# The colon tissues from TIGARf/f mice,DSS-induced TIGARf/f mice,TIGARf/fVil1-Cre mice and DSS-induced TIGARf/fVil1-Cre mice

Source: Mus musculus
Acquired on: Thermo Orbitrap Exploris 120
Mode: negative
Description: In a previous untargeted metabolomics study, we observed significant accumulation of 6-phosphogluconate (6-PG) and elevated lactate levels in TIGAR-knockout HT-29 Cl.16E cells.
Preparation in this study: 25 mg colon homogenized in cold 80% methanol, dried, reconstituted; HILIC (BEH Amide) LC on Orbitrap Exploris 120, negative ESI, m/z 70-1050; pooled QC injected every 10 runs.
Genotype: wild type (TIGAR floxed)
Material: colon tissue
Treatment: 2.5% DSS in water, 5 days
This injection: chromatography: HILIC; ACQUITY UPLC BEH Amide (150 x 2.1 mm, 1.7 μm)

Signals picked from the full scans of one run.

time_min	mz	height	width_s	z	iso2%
1.90	675.133	1.8e5	7	-	-
1.90	86.025	1.0e6	4	1	-
1.90	171.103	9.3e5	3	1	-
1.90	119.947	4.5e5	2	-	-
1.90	561.313	2.0e5	5	-	-
1.90	457.332	1.6e5	3	1	-
1.91	455.316	2.6e5	7	-	-
1.93	112.986	4.1e5	1	-	-
1.95	125.036	4.3e5	7	-	-
1.96	167.979	4.2e5	3	-	-
1.96	112.986	4.5e5	7	-	-
1.96	216.998	2.0e5	2	-	-
1.97	147.030	6.9e5	4	1	-
1.97	119.947	4.3e5	3	-	-
1.97	85.029	3.8e5	4	-	-
1.97	207.051	8.5e5	4	1	-
1.97	183.007	3.2e5	5	-	-
1.97	99.009	3.1e5	5	-	-
1.97	262.971	1.6e5	5	-	-
1.97	190.036	1.3e5	4	-	-
1.98	605.339	2.5e5	5	-	-
1.98	263.968	2.1e5	4	-	-
1.99	122.976	3.3e5	3	-	-
1.99	149.987	6.8e5	3	-	-
1.99	119.976	3.9e5	1	-	-
2.01	379.248	1.9e5	4	1	-
2.01	71.014	6.6e5	2	-	-
2.01	786.508	2.5e5	27	-	-
2.01	457.332	1.4e5	4	-	-
2.02	119.035	1.7e5	4	-	-
2.02	203.046	1.3e5	7	-	-
2.02	101.024	9.9e5	3	1	-
2.02	83.014	3.6e5	3	-	-
2.02	245.057	3.2e5	7	-	-
2.03	119.947	4.4e5	4	-	-
2.05	239.165	2.5e5	5	1	-
2.05	213.150	3.3e5	5	-	-
2.05	79.957	7.9e5	2	-	-
2.05	787.511	1.3e5	17	-	-
2.06	398.982	1.6e5	35	-	-
